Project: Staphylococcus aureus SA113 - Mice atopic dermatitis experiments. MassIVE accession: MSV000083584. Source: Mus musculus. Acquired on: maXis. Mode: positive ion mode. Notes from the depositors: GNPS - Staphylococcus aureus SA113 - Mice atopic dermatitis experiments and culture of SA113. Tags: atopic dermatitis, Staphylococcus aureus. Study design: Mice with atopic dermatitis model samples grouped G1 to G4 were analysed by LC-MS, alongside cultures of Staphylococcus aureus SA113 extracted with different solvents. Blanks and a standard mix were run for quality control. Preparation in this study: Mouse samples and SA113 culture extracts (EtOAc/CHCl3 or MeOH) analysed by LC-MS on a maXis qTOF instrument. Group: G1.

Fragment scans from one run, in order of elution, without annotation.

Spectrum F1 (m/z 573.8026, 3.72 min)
171.148|87% 199.144|100% 200.147|24% 217.135|13% 227.105|17% 245.130|20% 296.192|13% 342.185|16% 344.179|54% 426.225|21% 455.265|11% 474.747|41% 475.258|13% 480.288|12% 486.266|13% 494.281|11% 526.258|19% 571.349|15%

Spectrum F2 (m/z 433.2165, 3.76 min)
97.031|8% 107.049|25% 108.053|7% 131.047|14% 167.070|11% 187.110|17% 189.116|7% 189.130|10% 213.128|13% 239.083|9% 243.097|9% 245.138|22% 307.170|100% 308.171|25% 349.179|29% 361.175|20% 379.189|16% 380.193|7%

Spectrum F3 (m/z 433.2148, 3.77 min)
107.050|29% 131.050|18% 147.081|6% 149.055|7% 173.097|16% 187.114|17% 189.125|7% 245.137|12% 267.139|7% 307.060|6% 307.169|100% 308.174|28% 325.180|7% 349.173|18% 350.182|8% 358.142|6% 361.170|12% 379.188|16%

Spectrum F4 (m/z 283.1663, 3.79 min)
95.050|8% 100.050|7% 101.067|7% 107.049|100% 143.088|8% 160.113|7% 173.094|6% 189.115|15% 190.130|14% 195.076|10% 212.089|11% 212.947|11% 247.155|7% 266.139|7% 267.166|7% 267.196|9% 267.256|7% 283.167|80%

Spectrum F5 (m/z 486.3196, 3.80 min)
95.072|42% 99.033|61% 103.076|81% 145.065|49% 165.086|41% 173.115|49% 177.110|78% 183.040|44% 186.119|43% 202.090|47% 209.069|50% 221.141|50% 247.091|41% 272.102|41% 432.211|52% 469.288|100% 483.217|48% 483.281|54%

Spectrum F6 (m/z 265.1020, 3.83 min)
89.055|19% 99.039|18% 132.093|23% 173.060|75% 190.060|25% 193.087|19% 202.102|16% 205.081|100% 217.073|18% 217.093|54% 218.106|17% 225.191|19% 229.086|16% 235.095|32% 236.112|18% 249.126|17% 263.122|20% 265.106|32%

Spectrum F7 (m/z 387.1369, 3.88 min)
167.108|24% 195.063|26% 234.069|25% 236.089|42% 245.064|27% 249.094|35% 278.096|25% 281.116|28% 307.087|44% 311.219|30% 315.133|29% 319.102|42% 320.096|28% 337.102|100% 339.120|45% 351.129|59% 369.132|84% 387.141|68%

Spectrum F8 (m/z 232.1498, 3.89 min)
115.072|2% 123.083|10% 139.100|11% 151.074|20% 152.085|6% 169.127|6% 176.118|9% 185.105|10% 197.116|39% 215.073|11% 215.128|100% 216.135|10%

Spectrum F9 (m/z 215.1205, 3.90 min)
95.085|15% 105.069|10% 123.079|33% 124.084|14% 133.068|7% 151.075|100% 152.081|8% 169.090|11% 179.111|7% 187.097|25% 193.008|5% 197.107|11% 197.122|15% 198.121|12%

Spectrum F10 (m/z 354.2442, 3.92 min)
103.060|13% 103.075|63% 104.077|14% 109.096|12% 131.103|11% 147.100|29% 154.082|11% 163.073|10% 188.146|10% 191.088|10% 191.126|10% 253.137|15% 334.251|15% 335.151|13% 335.192|22% 352.177|23% 352.215|55% 354.248|100%

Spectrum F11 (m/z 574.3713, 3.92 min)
87.039|69% 103.076|100% 105.064|39% 143.101|33% 147.103|35% 185.073|40% 203.150|34% 209.067|38% 213.164|34% 229.155|40% 233.158|33% 241.139|35% 277.142|35% 309.134|34% 348.108|34% 349.185|37% 351.222|34% 535.271|38%

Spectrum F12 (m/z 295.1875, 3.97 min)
96.091|24% 101.058|16% 127.109|22% 133.072|21% 161.138|18% 168.056|20% 173.104|28% 183.136|18% 205.118|23% 209.114|100% 251.126|31% 251.158|22% 260.206|22% 278.140|16% 293.129|32% 293.169|56% 293.200|18% 295.187|60%

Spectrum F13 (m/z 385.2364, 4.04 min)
89.056|87% 99.043|90% 103.076|100% 133.085|64% 147.103|84% 149.095|23% 177.110|63% 235.098|24% 244.166|19% 251.793|19% 255.123|20% 274.152|21% 291.104|19% 297.214|21% 323.092|23% 341.211|22% 367.216|21% 383.201|49%

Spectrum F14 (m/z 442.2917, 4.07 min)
103.074|28% 111.082|15% 143.104|11% 157.084|12% 167.106|11% 171.103|12% 180.063|13% 182.085|10% 183.132|11% 189.113|14% 211.088|13% 298.049|13% 363.191|11% 369.249|12% 390.269|11% 407.241|12% 440.238|18% 442.294|100%

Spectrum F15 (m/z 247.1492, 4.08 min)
109.102|10% 155.107|24% 156.064|2% 156.110|13% 173.079|8% 173.116|100% 174.118|12% 183.102|12% 201.115|27% 201.152|26% 202.158|2% 203.103|2% 212.016|4% 217.050|7% 230.115|6% 239.056|4% 245.190|4%

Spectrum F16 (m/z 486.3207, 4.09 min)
103.076|16% 108.094|3% 123.087|4% 145.105|3% 147.108|4% 159.120|3% 219.162|4% 269.138|4% 358.152|3% 411.271|3% 423.239|4% 451.226|3% 467.278|5% 467.325|3% 469.212|4% 483.215|4% 484.238|4% 486.326|100%

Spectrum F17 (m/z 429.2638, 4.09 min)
89.061|53% 103.076|100% 133.081|53% 147.101|49% 148.106|24% 175.104|20% 191.126|22% 221.135|22% 231.136|24% 235.151|22% 269.129|19% 309.180|18% 311.188|18% 373.196|19% 413.216|26% 413.255|23% 427.192|23% 427.272|92%

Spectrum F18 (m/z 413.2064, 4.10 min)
86.031|33% 161.093|32% 183.106|36% 200.067|42% 213.117|43% 221.114|33% 225.112|44% 227.129|32% 239.167|30% 242.182|38% 251.127|40% 279.157|31% 377.227|72% 395.239|31% 396.217|30% 397.213|100% 411.196|72% 411.232|50%

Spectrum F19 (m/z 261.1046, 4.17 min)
95.088|8% 105.074|15% 122.846|7% 123.080|83% 125.102|7% 151.073|66% 152.079|12% 167.039|12% 182.990|11% 186.011|7% 197.118|100% 198.127|33% 201.144|10% 215.124|19% 243.126|8% 243.156|91% 244.103|8% 244.157|7%

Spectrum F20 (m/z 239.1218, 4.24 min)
97.065|1% 99.037|1% 99.080|1% 105.035|6% 117.091|6% 118.097|1% 121.072|1% 123.043|2% 139.113|1% 163.074|24% 164.076|3% 167.105|1% 187.148|1% 193.081|5% 193.132|1% 211.091|1% 221.115|1% 239.125|100%

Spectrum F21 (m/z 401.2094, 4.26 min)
149.094|61% 157.084|73% 165.053|48% 169.084|47% 171.105|58% 175.097|49% 189.111|75% 213.117|71% 217.125|62% 227.123|69% 228.131|50% 235.097|56% 236.088|45% 239.131|64% 317.144|48% 325.169|53% 363.261|52% 383.208|100%

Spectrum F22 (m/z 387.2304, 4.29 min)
123.120|37% 133.070|36% 133.088|45% 179.108|31% 186.070|33% 187.093|36% 213.074|40% 227.133|61% 247.032|33% 293.170|42% 309.018|39% 364.282|37% 367.204|59% 369.227|100% 371.212|36% 372.166|34% 385.193|34% 385.252|84%

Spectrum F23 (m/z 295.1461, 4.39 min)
93.065|7% 119.086|7% 125.096|5% 153.082|10% 159.111|4% 183.098|5% 187.026|4% 193.120|4% 209.158|5% 251.163|6% 261.181|14% 273.100|9% 277.182|7% 277.214|5% 279.193|11% 291.113|11% 293.175|10% 295.150|100%

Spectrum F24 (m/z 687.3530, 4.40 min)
209.051|2% 225.053|1% 227.062|4% 227.124|2% 245.066|3% 255.092|11% 256.092|3% 273.101|30% 274.106|2% 283.166|2% 291.111|22% 292.111|4% 367.208|2% 471.136|2% 471.224|100% 472.229|29% 473.236|5% 474.244|2%

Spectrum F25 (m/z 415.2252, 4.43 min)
97.099|38% 125.097|40% 153.091|12% 159.086|8% 171.099|42% 181.054|7% 189.110|56% 197.075|15% 227.127|100% 301.257|8% 310.210|8% 319.229|8% 335.231|12% 361.240|8% 397.223|37% 398.223|11% 399.241|10% 413.218|14%

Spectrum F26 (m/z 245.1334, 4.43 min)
95.047|56% 95.086|58% 97.101|80% 107.092|61% 111.045|90% 125.096|58% 167.139|100% 189.109|68% 225.145|51% 226.179|40% 227.135|42%

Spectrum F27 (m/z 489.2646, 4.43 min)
97.029|20% 145.105|15% 171.104|26% 227.124|91% 245.135|100% 246.142|29% 261.038|18% 289.060|17% 301.164|79% 302.164|15% 309.181|17% 355.214|18% 453.300|15% 457.281|20% 471.259|79% 487.160|30% 487.238|15% 489.260|22%

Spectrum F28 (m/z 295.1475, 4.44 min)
97.099|48% 125.096|35% 127.072|62% 167.105|42% 175.005|56% 183.106|49% 187.064|48% 208.761|43% 209.076|38% 236.110|77% 238.176|45% 248.157|39% 250.123|46% 251.191|54% 275.185|38% 278.172|89% 293.131|72% 293.178|100%

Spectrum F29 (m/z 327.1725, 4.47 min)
137.059|12% 151.108|10% 155.111|15% 165.123|12% 173.113|10% 191.137|10% 195.089|9% 201.111|10% 213.058|10% 213.118|10% 234.194|9% 250.183|12% 263.157|10% 280.233|10% 289.134|10% 307.195|10% 325.156|21% 327.176|100%

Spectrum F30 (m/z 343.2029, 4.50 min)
95.085|10% 98.106|14% 109.061|9% 123.116|14% 143.108|16% 153.096|10% 167.102|9% 173.055|14% 197.096|10% 203.032|9% 214.978|10% 251.205|11% 269.144|10% 289.180|14% 309.159|10% 309.223|10% 311.096|10% 343.208|100%

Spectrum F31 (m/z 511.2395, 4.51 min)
118.081|52% 175.092|56% 185.060|60% 187.116|83% 196.104|57% 233.071|50% 237.145|60% 267.122|79% 323.155|61% 335.205|50% 411.191|51% 475.199|56% 481.187|62% 495.309|91% 496.277|51% 509.237|81% 509.271|100% 509.342|64%

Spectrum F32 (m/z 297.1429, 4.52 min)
107.049|100% 108.051|15% 133.064|12% 139.074|3% 165.131|4% 167.146|3% 173.090|4% 223.175|4% 239.238|5% 241.154|3% 251.166|3% 257.245|5% 277.170|3% 278.191|3% 279.126|3% 279.188|3% 295.152|18% 297.140|4%

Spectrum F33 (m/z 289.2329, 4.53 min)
109.105|22% 121.093|18% 138.141|18% 161.090|29% 165.079|18% 171.133|18% 181.124|20% 200.148|24% 209.118|31% 227.124|65% 235.199|46% 236.213|21% 253.154|22% 255.160|100% 271.115|19% 271.225|42% 273.170|18% 273.196|19%

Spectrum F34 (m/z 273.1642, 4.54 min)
111.044|10% 112.049|5% 137.096|5% 140.162|4% 153.122|5% 155.102|4% 163.110|12% 164.113|5% 181.122|20% 191.108|21% 192.112|4% 209.118|37% 227.128|100% 228.128|5% 255.159|52% 256.166|8% 271.147|4% 273.163|5%

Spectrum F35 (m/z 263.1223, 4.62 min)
98.976|65% 121.095|48% 142.095|74% 153.083|100% 159.044|60% 159.121|35% 161.008|22% 165.089|48% 189.088|64% 191.177|88% 205.130|57% 245.115|67% 261.106|88% 261.195|74%

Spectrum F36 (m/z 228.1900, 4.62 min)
95.047|15% 95.086|54% 109.075|14% 109.099|31% 116.077|14% 121.097|14% 125.078|16% 125.096|16% 129.089|15% 134.105|18% 153.052|18% 168.180|15% 175.152|32% 193.163|21% 209.122|20% 211.110|16% 211.169|100% 212.164|15%

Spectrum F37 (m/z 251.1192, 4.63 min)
96.053|81% 99.076|44% 123.039|64% 126.072|32% 143.019|31% 179.053|75% 179.066|61% 195.130|83% 203.129|51% 204.091|47% 205.045|95% 223.159|100% 232.138|83% 233.197|76% 234.997|51%

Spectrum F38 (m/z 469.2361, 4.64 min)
123.047|8% 207.096|8% 209.079|8% 213.123|8% 227.121|8% 243.097|9% 255.089|8% 265.141|10% 269.168|10% 305.203|8% 433.269|8% 451.228|13% 451.256|12% 466.437|9% 467.147|8% 467.221|13% 467.282|23% 469.237|100%

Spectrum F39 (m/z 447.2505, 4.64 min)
139.114|19% 185.115|28% 227.126|58% 239.135|19% 241.142|40% 243.136|16% 245.139|51% 250.105|19% 253.145|15% 259.157|100% 260.159|27% 385.222|14% 409.215|23% 411.238|35% 427.234|19% 428.229|23% 429.243|91% 430.255|18%

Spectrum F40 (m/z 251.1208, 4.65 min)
113.099|8% 123.031|7% 135.117|11% 173.093|10% 178.134|8% 205.121|8% 215.137|9% 251.125|100%

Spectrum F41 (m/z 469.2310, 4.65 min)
117.062|23% 163.073|23% 171.111|24% 202.175|24% 231.121|25% 242.092|23% 245.154|22% 247.063|23% 251.123|33% 275.209|28% 279.115|30% 281.139|22% 281.197|25% 307.226|30% 409.263|22% 449.221|28% 467.220|64% 467.263|100%

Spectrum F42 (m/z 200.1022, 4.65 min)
106.073|11% 125.082|13% 125.103|7% 135.124|14% 181.160|12% 200.106|100%

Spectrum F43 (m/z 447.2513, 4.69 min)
149.019|14% 171.102|9% 173.045|8% 193.089|11% 203.125|15% 227.126|22% 241.143|36% 245.136|36% 246.138|9% 259.122|7% 259.153|47% 260.168|9% 307.270|8% 393.079|9% 429.248|100% 430.248|18% 431.257|8% 445.259|9%

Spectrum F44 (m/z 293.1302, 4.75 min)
99.078|64% 100.073|56% 107.084|87% 153.095|62% 165.087|88% 177.171|74% 189.059|63% 189.112|91% 209.105|68% 215.154|64% 235.056|77% 245.152|87% 249.188|88% 267.206|74% 275.188|100% 278.117|95% 291.161|87% 291.194|62%

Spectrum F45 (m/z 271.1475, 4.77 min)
99.006|23% 111.079|21% 133.099|21% 161.092|29% 189.075|45% 197.128|20% 205.070|24% 208.105|22% 212.215|29% 224.205|20% 225.111|100% 235.139|32% 236.174|23% 243.122|23% 251.191|27% 253.132|37% 253.189|21% 259.073|20%

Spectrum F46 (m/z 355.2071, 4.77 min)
94.037|19% 99.084|22% 107.081|20% 137.106|26% 167.107|100% 168.110|49% 179.109|20% 217.147|22% 219.140|26% 222.106|21% 273.174|23% 277.213|22% 289.175|20% 337.193|33% 342.032|21% 353.190|56% 353.229|65% 355.204|97%

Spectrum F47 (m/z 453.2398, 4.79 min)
125.063|7% 127.074|7% 139.074|7% 171.097|8% 184.108|8% 189.114|9% 205.120|8% 209.113|8% 221.155|12% 235.131|7% 251.140|7% 267.144|7% 318.153|10% 319.689|8% 433.206|9% 451.228|16% 451.269|13% 453.244|100%

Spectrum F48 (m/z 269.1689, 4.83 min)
107.039|16% 137.138|15% 153.110|18% 155.063|12% 163.104|12% 167.103|17% 195.138|17% 223.132|54% 224.123|14% 234.187|11% 235.134|7% 249.183|9% 251.197|55% 269.170|100%

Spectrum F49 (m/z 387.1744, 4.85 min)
105.070|100% 121.068|23% 123.114|14% 139.102|15% 171.102|17% 179.057|16% 183.103|19% 191.105|14% 261.195|20% 265.098|15% 281.097|13% 335.236|14% 345.156|15% 354.713|15% 367.241|15% 369.219|14% 370.189|18% 370.295|13%

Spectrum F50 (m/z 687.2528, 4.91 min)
167.037|8% 167.067|14% 177.048|7% 183.096|7% 187.116|8% 197.094|8% 208.130|7% 244.149|10% 251.071|11% 275.159|8% 287.187|9% 368.244|7% 449.261|15% 486.281|9% 492.210|9% 497.226|10% 685.336|21% 687.257|100%

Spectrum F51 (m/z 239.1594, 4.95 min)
95.046|14% 95.078|19% 123.084|23% 151.113|12% 163.078|21% 165.124|13% 175.109|9% 189.040|9% 191.072|6% 193.123|100% 194.125|31% 210.137|9% 221.153|12%

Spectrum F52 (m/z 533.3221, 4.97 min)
125.100|39% 189.114|33% 217.146|36% 245.142|40% 277.179|36% 281.166|42% 349.191|47% 356.217|36% 369.215|45% 373.214|86% 373.245|55% 387.233|100% 497.271|34% 515.329|77% 516.332|47% 517.297|43% 531.294|85% 531.328|48%

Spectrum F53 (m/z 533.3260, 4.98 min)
125.093|33% 177.123|26% 183.137|26% 193.118|44% 217.144|43% 219.132|27% 245.141|26% 301.224|26% 359.234|24% 369.231|31% 373.219|100% 374.219|26% 387.236|44% 497.314|36% 515.306|66% 516.335|26% 531.263|36% 531.290|42%

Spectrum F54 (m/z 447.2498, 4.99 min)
97.101|11% 107.071|13% 197.076|14% 203.120|14% 204.144|11% 213.116|24% 227.127|56% 228.129|24% 245.140|100% 246.143|39% 259.153|15% 260.159|24% 381.224|14% 383.207|13% 429.206|16% 429.248|46% 430.250|23% 445.254|21%

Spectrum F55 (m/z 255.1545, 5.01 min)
93.070|2% 95.050|1% 95.082|1% 135.117|3% 141.083|1% 143.102|1% 151.104|1% 163.115|10% 179.183|1% 181.121|3% 182.123|1% 209.114|6% 210.120|1% 227.127|100% 228.131|9% 229.131|4% 237.149|2% 237.225|2%

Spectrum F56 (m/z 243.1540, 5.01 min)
95.069|4% 99.079|10% 103.051|17% 109.101|11% 119.084|14% 123.116|12% 133.092|25% 149.093|13% 151.114|16% 165.094|15% 169.123|13% 179.101|10% 183.100|18% 185.079|12% 197.105|14% 197.152|100% 225.125|5% 225.150|43%

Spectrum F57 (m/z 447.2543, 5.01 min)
125.095|24% 139.076|19% 150.092|14% 183.100|14% 203.127|19% 227.127|100% 231.117|17% 231.132|18% 245.140|94% 259.150|55% 273.168|44% 277.137|16% 383.210|19% 401.231|15% 429.258|88% 430.248|32% 445.256|15% 445.292|22%

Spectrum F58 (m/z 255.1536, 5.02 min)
93.068|4% 95.084|2% 99.042|2% 109.101|3% 119.085|5% 135.119|5% 146.094|3% 163.112|14% 174.101|2% 181.122|8% 191.110|3% 209.116|8% 220.220|3% 227.128|100% 227.227|3% 228.130|18% 237.143|2% 237.184|4%

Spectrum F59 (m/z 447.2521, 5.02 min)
125.095|15% 126.098|13% 135.084|18% 157.093|15% 203.130|22% 213.111|47% 227.132|32% 231.121|85% 233.096|12% 245.137|100% 259.149|46% 260.156|12% 273.173|39% 277.143|13% 428.270|14% 429.246|58% 430.244|20% 445.257|13%

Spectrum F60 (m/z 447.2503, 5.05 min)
111.081|6% 171.097|9% 175.096|6% 189.111|10% 203.125|16% 213.113|31% 217.150|8% 227.126|59% 228.138|9% 231.122|40% 245.137|33% 259.150|20% 273.170|27% 291.179|4% 429.199|7% 429.250|100% 430.254|19% 431.250|8%

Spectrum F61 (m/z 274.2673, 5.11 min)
119.087|11% 125.060|13% 135.108|13% 139.147|13% 175.063|9% 183.103|11% 201.163|13% 227.128|5% 227.249|17% 232.110|18% 237.182|11% 238.244|6% 239.257|10% 255.212|11% 256.264|100% 272.273|15%

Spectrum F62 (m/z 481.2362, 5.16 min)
93.067|4% 99.032|5% 99.082|5% 121.064|5% 173.128|4% 183.097|5% 209.080|5% 211.179|5% 215.136|5% 237.144|4% 245.130|4% 263.118|5% 307.183|5% 347.215|5% 372.240|4% 479.257|17% 479.279|13% 481.242|100%

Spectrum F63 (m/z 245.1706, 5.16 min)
109.064|23% 125.128|10% 127.113|7% 135.119|28% 143.114|7% 153.124|9% 163.106|10% 168.108|21% 183.100|14% 199.136|19% 199.158|11% 209.143|16% 217.858|5% 227.154|30% 245.170|100%

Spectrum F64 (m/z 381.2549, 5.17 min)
105.067|5% 109.062|4% 145.101|4% 152.108|4% 183.111|6% 185.101|5% 193.113|4% 213.125|5% 224.073|6% 257.090|4% 263.156|7% 281.179|4% 349.217|4% 361.215|4% 365.192|4% 379.196|4% 379.242|12% 381.258|100%

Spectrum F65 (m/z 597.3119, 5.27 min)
118.079|36% 187.150|38% 211.086|46% 212.086|37% 245.133|38% 268.264|76% 381.276|37% 383.199|53% 395.196|41% 409.219|85% 426.189|36% 437.202|38% 438.208|41% 497.315|43% 559.354|44% 595.217|53% 595.292|72% 595.339|100%

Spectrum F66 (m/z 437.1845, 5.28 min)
123.075|22% 137.052|12% 147.119|14% 165.089|13% 191.084|15% 211.147|15% 213.042|12% 227.094|12% 227.134|22% 269.123|13% 279.179|16% 339.250|13% 351.173|14% 357.268|18% 435.206|22% 435.229|32% 435.277|100% 435.320|15%

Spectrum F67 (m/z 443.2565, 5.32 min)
97.091|12% 117.068|10% 125.099|30% 135.081|15% 165.052|9% 171.101|19% 181.156|10% 189.111|23% 227.124|19% 255.136|10% 305.173|12% 309.226|10% 325.231|12% 409.333|11% 423.390|10% 441.230|15% 441.263|21% 443.263|100%

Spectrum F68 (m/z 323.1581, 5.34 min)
107.049|21% 133.069|19% 151.077|16% 152.089|18% 161.058|16% 176.084|35% 177.098|18% 185.099|24% 189.100|15% 191.085|13% 203.109|15% 215.111|17% 229.127|17% 259.170|49% 260.181|22% 305.170|23% 321.164|20% 321.203|100%

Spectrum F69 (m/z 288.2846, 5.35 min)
106.068|4% 109.100|3% 137.095|3% 169.054|4% 195.059|3% 226.263|2% 235.234|4% 238.262|3% 240.272|12% 241.269|3% 252.267|5% 254.197|3% 269.266|4% 270.277|48% 271.280|12% 273.203|2% 286.071|3% 288.289|100%

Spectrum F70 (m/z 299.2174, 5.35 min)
93.070|8% 125.059|7% 163.070|4% 167.112|6% 179.145|8% 229.120|6% 237.181|6% 238.115|4% 239.231|7% 241.116|5% 263.196|40% 264.188|4% 279.227|5% 280.234|13% 281.210|100% 282.210|13% 297.210|5% 297.241|12%

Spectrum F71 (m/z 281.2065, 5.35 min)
95.047|37% 163.148|51% 165.133|24% 183.138|33% 193.124|32% 195.091|43% 217.080|34% 237.192|26% 244.210|27% 245.136|16% 263.143|30% 263.170|41% 263.196|100% 263.236|31% 264.201|20% 265.186|27% 265.246|31% 279.235|12%

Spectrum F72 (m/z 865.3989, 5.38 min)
151.040|7% 155.070|36% 158.087|6% 173.080|12% 175.076|9% 177.029|6% 177.056|23% 217.104|26% 261.132|11% 273.148|6% 345.147|8% 389.179|8% 393.230|6% 415.110|6% 433.204|12% 477.228|6% 821.365|17% 865.408|100%

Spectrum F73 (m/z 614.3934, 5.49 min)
252.270|3% 253.276|4% 264.270|9% 282.227|3% 282.279|100% 283.282|16% 289.179|2% 296.199|2% 300.241|2% 300.289|80% 301.293|16% 337.116|3% 397.212|2% 405.158|2% 429.239|2% 599.341|3% 611.357|2% 612.300|2%

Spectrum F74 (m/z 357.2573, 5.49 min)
105.030|24% 125.093|17% 149.057|35% 175.112|19% 179.111|16% 181.157|17% 193.126|25% 201.147|100% 211.134|21% 239.170|24% 275.207|24% 285.067|17% 293.214|97% 321.247|19% 323.264|18% 339.247|48% 340.247|21% 355.219|17%
